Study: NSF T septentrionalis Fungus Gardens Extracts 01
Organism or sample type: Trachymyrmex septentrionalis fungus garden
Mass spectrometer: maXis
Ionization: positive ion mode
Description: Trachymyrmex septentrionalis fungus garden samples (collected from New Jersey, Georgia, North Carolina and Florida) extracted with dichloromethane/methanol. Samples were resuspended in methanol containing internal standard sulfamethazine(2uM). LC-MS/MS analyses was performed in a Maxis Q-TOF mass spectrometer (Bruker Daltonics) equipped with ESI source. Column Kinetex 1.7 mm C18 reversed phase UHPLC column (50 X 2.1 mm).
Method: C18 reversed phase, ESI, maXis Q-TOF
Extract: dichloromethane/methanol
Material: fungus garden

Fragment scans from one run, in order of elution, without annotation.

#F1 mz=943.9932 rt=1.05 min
strong (>30%): 943.9932
medium (5-30%): 326.1236 522.8120 525.0536 546.9290 555.9097 573.1719 581.0331 671.5222 672.9995 682.8647 704.0741 719.0141 719.3069 720.8126 770.0264 920.6721 928.7127
weak (<5%): 254.0928 537.0566 700.5857 733.9019 764.0731 927.7427

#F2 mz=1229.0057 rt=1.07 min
strong (>30%): 1229.0079
medium (5-30%): 251.0436 306.1191 307.1444 433.1653 467.0022 675.5089 717.1152 720.9308 726.8815 756.1365 825.0850 825.8580 843.0345 852.9021 855.0411 861.6214 866.0912 875.5408 880.7373 886.8403 894.7047 943.9722 952.9770 983.1373 1032.7640 1053.6088 1116.8640 1219.8124

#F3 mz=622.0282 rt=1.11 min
strong (>30%): 622.0262
medium (5-30%): 244.0887 251.1188 313.0312 352.9438 396.8741 455.9987 476.0074 477.9907 539.9995 548.9600 575.0057 604.7169
weak (<5%): 289.9446 321.0483 325.0834 326.8408 450.9376 541.0222 547.0458 558.0262

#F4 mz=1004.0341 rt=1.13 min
strong (>30%): 943.9966
medium (5-30%): 231.0710 266.0704 279.0853 297.0515 497.7881 516.6564 525.8231 585.1443 594.8516 608.8232 658.9367 668.2083 675.0149 678.9435 688.2972 692.7358 703.0376 714.8179 759.1271 765.9946 766.6555 791.8541 798.4430 798.9427 831.8728 841.8755 881.9218 921.9977 944.9782

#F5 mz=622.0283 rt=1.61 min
strong (>30%): 622.0285
medium (5-30%): 167.9387 216.8722 247.9274 261.1133 286.9268 287.9423 305.0537 309.1328 313.1263 323.8013 353.9557 361.0912 362.0692 371.9657 386.9597 408.9174 408.9884 435.9729 458.9737 468.8325 475.9814 540.0064 558.0129 573.2014
weak (<5%): 389.0237 392.7882 447.8274 477.9851 504.9362 505.2619

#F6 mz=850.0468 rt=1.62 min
strong (>30%): 807.9935
medium (5-30%): 460.9950 465.9045 470.9713 483.7811 488.7892 512.9596 523.0781 543.5471 562.7655 582.7764 599.0172 632.8817 645.0123 647.7952 665.8766 687.1534 691.1644 693.9840 720.9034 730.1601 747.9314 778.1357 809.0034
weak (<5%): 589.1931 777.0237 816.0820

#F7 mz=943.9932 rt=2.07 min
strong (>30%): 943.9895
medium (5-30%): 245.1019 354.9539 407.0186 512.8939 613.1104 627.9335 639.8843 656.8506 674.3984 674.9120 688.1778 699.1317 729.4579 771.0607 783.6701 797.4427 810.6058 903.0271
weak (<5%): 682.8781 795.8765 840.6201 850.5000 930.7665

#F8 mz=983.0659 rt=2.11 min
strong (>30%): 922.0101 923.0154
medium (5-30%): 246.0807 452.8815 547.0021 562.8240 586.7629 590.7960 597.3726 599.9242 622.8978 695.7506 702.8165 706.9307 710.0919 726.5878 759.6938 762.9670 764.7448 765.2758 766.8871 774.8519 778.8402 804.6205 892.7336 924.0229 931.2387 942.1971 944.0249 947.5591 950.3361 953.0377 980.2254 983.0806
weak (<5%): 654.2117

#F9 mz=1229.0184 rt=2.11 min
strong (>30%): 309.1635 330.9459 405.2344 614.8988 775.9103 801.0068 860.8127 871.9957 887.7820 894.7506 898.6199 919.3730 943.9907 950.2723 963.8874 983.7643 1032.5795 1032.7871 1215.8613

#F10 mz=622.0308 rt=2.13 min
strong (>30%): 622.0275
medium (5-30%): 309.9450 351.1500 362.8505 450.7843 455.9792 459.9568 462.9621 475.9888 491.3996 494.9006 540.0130 541.0074 580.4511 581.3097 585.1976
weak (<5%): 248.9937 331.9557 352.9359 378.8944 385.2422 473.8590 558.0021 558.0358

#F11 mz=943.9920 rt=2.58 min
strong (>30%): 943.9943
medium (5-30%): 279.0963 341.1583 342.1665 409.1748 463.0073 468.8276 509.4622 534.5695 535.1247 607.5802 625.2712 655.3478 661.1808 664.8806 677.0530 686.0789 698.2833 699.9000 703.0706 704.9216 706.5214 710.0599 717.6381 719.0838 727.0267 758.3204 789.2837 798.9523 809.0341 813.9858 842.8062 848.1595 861.9799 893.0963 897.2218

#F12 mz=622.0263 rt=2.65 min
strong (>30%): 622.0287
medium (5-30%): 205.0636 255.0984 279.0853 280.0221 307.0681 319.1505 319.2353 333.9570 335.0472 341.1614 342.1836 365.0939 366.1595 368.9999 375.0580 402.9754 408.0651 411.0926 415.9717 449.4655 478.0091 478.9681 485.1300 505.1893 513.1438 520.9171 522.5076 540.0027 544.9868 559.2567 565.9734
weak (<5%): 220.9713 252.9274 449.0393 457.9676

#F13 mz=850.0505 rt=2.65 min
strong (>30%): 808.0034
medium (5-30%): 281.1383 294.9795 301.0656 326.0799 367.1356 392.9090 399.1263 416.1370 432.0588 437.7947 442.8170 452.9356 459.2083 467.1271 477.9718 519.0089 526.9129 532.1113 535.1470 551.0695 567.0489 588.6411 597.5630 600.8185 636.1790 672.1001 675.9943 702.8073 719.7139 728.0980 732.2022 749.2208 808.0850 809.0135 821.1086

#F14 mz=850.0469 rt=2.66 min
strong (>30%): 808.0077 808.9983
medium (5-30%): 409.2085 426.4748 454.0449 467.1064 486.0025 513.1730 522.1136 522.7272 535.0755 558.4406 577.0875 579.5348 581.4780 584.6440 591.0074 598.9713 615.0267 615.4771 633.9902 662.2839 664.9507 674.8194 675.1448 675.9774 692.8165 697.1847 698.8213 720.1382 723.0081 736.9175 759.2711 773.0914 804.0965 833.1625

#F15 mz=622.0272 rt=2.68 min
strong (>30%): 622.0302
medium (5-30%): 275.0992 293.1789 310.9915 311.0963 326.0277 329.1032 337.0978 348.0114 353.0880 371.1302 374.9974 375.1695 380.0561 403.1723 409.1803 430.9352 433.0313 433.1704 441.0053 455.9844 465.9134 475.9871 477.9831 504.2053 507.1606 539.9966 548.1953 558.0131 601.9579 608.0994
weak (<5%): 278.1200 281.1538 305.1182 478.9915 620.1071

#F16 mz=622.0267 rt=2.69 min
strong (>30%): 622.0242
medium (5-30%): 206.9336 239.0802 245.0299 263.1363 275.1232 284.0100 308.9351 309.1967 317.0734 349.9622 355.1108 371.1845 401.1014 408.0552 416.9458 419.0424 420.9417 436.1878 440.5412 457.9125 460.8024 463.1140 477.9795 485.4068 490.9324 492.9757 521.9788 540.0045 541.1443 558.0228 558.1375 583.2773 601.9965 603.1947 605.9409

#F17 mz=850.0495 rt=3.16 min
strong (>30%): 807.9916
medium (5-30%): 218.1150 277.9515 324.0552 327.1863 329.1687 336.1409 373.1354 377.1194 401.1505 401.9191 445.2740 448.1389 467.0571 489.0193 505.1832 508.6007 536.0730 576.0157 581.1761 583.9204 628.2636 633.1267 638.1051 639.1011 645.6935 646.4616 678.9595 692.6450 695.2534 696.0975 699.0765 723.5969 759.0704 808.9964 809.2447

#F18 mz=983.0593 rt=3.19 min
strong (>30%): 922.0104
medium (5-30%): 237.0830 277.0754 291.1302 327.2156 355.1685 384.1438 409.1046 425.1321 433.1185 490.6760 506.8839 540.1658 584.8308 592.1720 627.9890 630.1125 640.5195 655.1159 663.6613 675.1018 687.0635 703.5864 722.9847 729.1202 773.0886 777.2106 789.1018 807.1485 830.2717 882.1878 909.1201 918.3052 922.9700 923.0351 965.3107

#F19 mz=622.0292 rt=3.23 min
strong (>30%): 539.9966 622.0336
medium (5-30%): 219.1367 223.0374 274.9786 280.9835 308.9954 321.1302 323.0413 338.1111 339.1749 355.6515 356.9637 361.1565 368.3235 390.0282 395.9680 407.1760 422.1043 434.0900 459.0316 470.0357 477.9786 483.0414 491.1295 493.1611 494.0031 515.5195 519.7091 531.1525 542.1705 546.0524 570.2122 587.1382 587.9431 605.1641

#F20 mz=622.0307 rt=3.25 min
strong (>30%): 622.0251
medium (5-30%): 218.0731 231.0894 233.0226 255.1531 273.0559 281.1340 290.9622 294.9812 307.1523 308.1386 331.0766 338.0519 349.2241 358.8792 363.1462 377.0677 393.9521 405.0475 405.2027 406.7520 407.2697 411.0000 426.2140 453.0739 454.3071 472.2490 518.1091 529.9399 531.1933 540.0041 540.9935 546.1388 546.5552 558.0104 559.0234

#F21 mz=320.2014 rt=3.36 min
strong (>30%): 318.2065
medium (5-30%): 196.0862 198.1249 200.1368 207.0352 211.0588 213.0039 222.0794 229.0929 248.1167 249.1427 271.1771 288.0488 300.1922 301.1917 303.1212 303.1896 307.0625 318.1180
weak (<5%): 201.2380

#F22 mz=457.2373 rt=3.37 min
strong (>30%): 457.2393
medium (5-30%): 193.0543 195.1063 219.0885 231.0648 236.0124 253.1311 258.0817 266.0539 269.0430 277.1467 279.1012 286.1390 289.1978 297.1174 298.2372 303.1373 316.9660 326.9637 327.1195 328.9200 336.9578 353.0156 358.1274 372.1404 374.9968 375.0369 381.9765 382.1252 403.0985 411.1699 424.2084 425.1929
weak (<5%): 229.0742 296.9393 415.1247

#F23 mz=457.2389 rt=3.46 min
strong (>30%): 457.2432
medium (5-30%): 181.1317 224.0742 232.0911 237.1082 239.0559 244.9658 248.1220 251.9648 255.1671 256.0855 262.1103 269.0490 277.0282 291.0926 293.0256 302.0015 319.0708 321.2055 322.0902 322.9521 323.1489 328.1577 340.2185 347.0962 352.1555 357.2172 371.0301 394.1497 395.1154 407.1414 423.1608 427.1498 428.9532 454.2168 455.2093

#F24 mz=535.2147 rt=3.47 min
strong (>30%): 297.1518 315.1558 316.1605
medium (5-30%): 197.0511 207.0965 209.0954 235.1494 235.1799 236.1217 251.1404 253.1588 258.1040 265.1228 269.1514 270.0031 271.0203 271.1790 279.1872 291.1200 303.1501 317.1572 333.1429 337.1065 343.1569 348.1474 351.0554 362.0485 362.1347 364.9556 367.0689 377.1694 390.2093 391.0027 393.0899 401.2865 459.0048

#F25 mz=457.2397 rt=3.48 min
strong (>30%): 457.2420
medium (5-30%): 212.0763 215.1042 222.0761 228.0468 231.0853 240.0017 250.0672 251.0570 251.1324 270.0614 290.0514 291.1510 291.1884 295.1506 295.1869 303.1104 310.0234 311.1149 324.1471 339.0409 343.1120 343.2008 345.0150 351.1131 351.1400 361.1884 379.1591 401.1392 403.1191 426.2475 437.2552 439.1145 439.1610 454.2550 455.1491

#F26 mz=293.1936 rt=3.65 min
strong (>30%): 186.1383 190.1009 194.0883 202.1045 211.1239 212.0948 230.1073 248.1149 252.0349 257.1158
medium (5-30%): 201.0036 209.1313 230.1400 232.1028 242.0630 246.1514 249.1599 261.1089 272.0498 275.1219 279.9492

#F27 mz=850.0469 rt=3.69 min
strong (>30%): 807.9968
medium (5-30%): 263.0663 302.9865 341.1896 376.1947 395.2032 397.2640 400.0381 466.0694 470.1624 471.1815 474.0188 483.1411 496.2759 497.0641 516.1790 540.1624 541.1993 571.0875 571.6061 579.2133 606.0975 608.8926 644.1661 662.9978 676.0013 682.7134 690.0975 709.8729 730.1547 738.6244 739.1699 768.4216 788.2996 811.3297 813.4143

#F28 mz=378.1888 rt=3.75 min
strong (>30%): 297.1501
medium (5-30%): 188.1421 189.1257 192.0876 194.0068 199.1111 208.1370 209.1390 217.0865 229.0598 229.0837 233.1310 251.1470 252.1470 254.1871 255.1326 267.1011 269.0723 280.1920 282.0199 287.0812 293.0395 293.1342 298.1542 299.0532 304.2363 307.1548 334.1367 343.1591 344.1534 348.1698 358.1984 360.1582
weak (<5%): 286.3379

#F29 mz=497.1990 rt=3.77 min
strong (>30%): 331.1050 477.1528 497.1972
medium (5-30%): 201.1414 211.0581 215.1804 233.0778 254.0435 264.0964 265.0613 267.1088 278.1412 283.1436 308.1684 313.1420 321.9300 329.9824 337.0369 343.1478 346.1623 348.1365 364.8289 367.2183 377.8935 385.1224 393.1542 402.2086 405.1218 406.1535 430.2072 452.1783 452.2221 453.0493 465.2155 494.2349 494.2838

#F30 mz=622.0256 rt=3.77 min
strong (>30%): 540.0082 622.0291
medium (5-30%): 199.0222 211.0384 247.9913 253.0691 279.9994 282.2105 295.1855 296.1891 307.1507 331.9502 335.1016 361.1582 378.1880 391.2149 393.9726 396.2417 398.0681 420.1084 432.1752 451.0366 459.7726 473.1913 474.0882 485.2072 486.0372 505.0765 513.2838 526.6263 527.0817 537.2786 559.2668 561.1552 567.8455 587.2126

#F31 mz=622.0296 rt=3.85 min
strong (>30%): 622.0342
medium (5-30%): 185.1194 228.0325 236.1403 271.9481 289.1417 294.0836 307.1172 307.1728 315.2587 319.1151 334.1445 338.0209 343.1243 350.1655 374.7001 377.8581 379.8139 382.0242 387.1773 388.1604 393.1693 421.2166 436.0943 437.1861 444.0568 454.4494 489.5211 501.1227 518.1963 523.9870 530.1118 539.9996 554.3215 566.2867 600.4282

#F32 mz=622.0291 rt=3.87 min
strong (>30%): 622.0296
medium (5-30%): 184.1682 207.0596 215.0609 273.1832 283.0957 307.0614 336.0760 337.1649 349.1599 354.1595 355.0993 357.9620 363.2072 379.1077 382.0972 391.9644 393.9829 409.2308 411.1801 424.1012 446.0909 461.1949 467.1747 471.1958 490.0805 506.9187 510.8771 513.0317 523.0974 527.1309 540.0130 543.1077 549.2200 558.0232 619.2554

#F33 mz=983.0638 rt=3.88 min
strong (>30%): 922.0012
medium (5-30%): 274.0970 368.0596 374.0860 409.1800 438.0362 461.1083 465.0588 493.1775 493.2354 513.2462 525.2619 544.7426 550.4805 562.9441 591.9476 599.1951 610.0229 611.1071 625.0533 636.1743 649.6569 653.6273 683.0466 688.4481 688.7308 690.9086 700.2136 712.2161 715.0380 731.1220 758.9444 763.9979 838.0712 913.1756 923.0075

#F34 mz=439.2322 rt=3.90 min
strong (>30%): 174.1052 187.1425 190.0828 194.1137 200.9644 216.1113 225.0470 231.0338 242.1040 243.1359 244.0849 259.1655 266.1320 280.1120 289.0889 289.1390 300.1119 312.0851 319.2096 321.1428 321.2088 323.1977 325.1574 353.0291 363.0728 369.1337 369.1887 386.2059 394.1543 394.9616 395.0842 395.1251 402.3002 421.0581 421.2198 437.2291

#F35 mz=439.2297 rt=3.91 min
strong (>30%): 439.2269
medium (5-30%): 170.9928 201.1386 203.1118 219.1376 233.0810 239.0857 239.1196 259.1697 265.1068 269.0552 270.0845 275.0926 277.1718 278.0396 279.1767 285.1302 295.1554 303.1581 306.9792 310.0993 311.0530 327.0876 340.0907 346.0121 359.1382 363.0139 369.1841 371.1907 379.1665 381.0760 382.2580 385.2618 393.1856 394.0807 411.1375

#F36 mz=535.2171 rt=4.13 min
strong (>30%): 297.1561 315.1598 343.1615
medium (5-30%): 187.0756 199.0759 199.1609 206.0617 213.0435 225.1354 257.0683 268.1239 283.1603 297.1235 298.1538 299.1682 304.2146 316.1569 321.1441 323.1836 329.1742 332.9934 339.1239 344.1575 360.1139 369.0882 375.2442 380.1193 411.2553 413.1490 423.1790 437.1567 447.1147 454.9549 471.6647 504.1506 525.1692

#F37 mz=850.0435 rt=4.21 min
strong (>30%): 807.9999
medium (5-30%): 235.0923 263.1259 307.0323 331.1655 338.2665 340.1402 361.1717 373.1325 401.2328 417.2047 421.1493 439.2210 445.1176 458.0219 527.0314 535.2112 548.9919 551.3209 552.7190 589.2109 591.2429 600.1591 609.9889 616.0735 652.8079 662.9694 665.2001 682.1608 692.6851 694.8250 695.2020 713.5596 809.0079 809.0654 811.3975

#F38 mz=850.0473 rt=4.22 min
strong (>30%): 807.9994
medium (5-30%): 179.0680 231.0354 247.1395 261.0736 280.1590 287.7774 331.1099 353.1169 393.0916 395.1894 452.1481 464.1362 465.2301 484.1382 512.0729 549.1441 560.9914 565.0331 586.1887 587.1274 610.0718 625.6436 648.0182 669.6313 674.2297 675.0981 706.9584 717.9737 719.6315 743.2955 743.3537 809.0115 816.1005 817.2384 848.3661

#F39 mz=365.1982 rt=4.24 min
strong (>30%): 201.0923 283.1712 329.1746
medium (5-30%): 174.0963 178.9609 179.0439 185.0983 188.9819 190.0987 191.1068 192.9532 195.1085 202.0905 212.0958 213.1465 219.1063 220.1128 222.1176 226.1358 226.1592 227.1042 233.0626 241.1587 247.1339 248.0493 266.1666 270.1854 271.0950 281.2107 282.0691 285.1855 299.1638 300.2871 318.1362 330.1679 351.2020

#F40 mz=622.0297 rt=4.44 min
strong (>30%): 622.0266
medium (5-30%): 248.9115 251.1584 257.1584 277.1064 280.0024 283.1086 291.1255 309.1131 311.1119 311.1435 315.1382 340.0670 353.1252 353.9550 356.1215 357.0605 361.1216 393.9657 415.9634 425.7040 475.1111 475.9820 478.0036 495.0472 508.7643 512.1425 516.1600 519.1125 525.2254 540.0032 547.0975 569.9888 573.3038 603.2303 619.3273
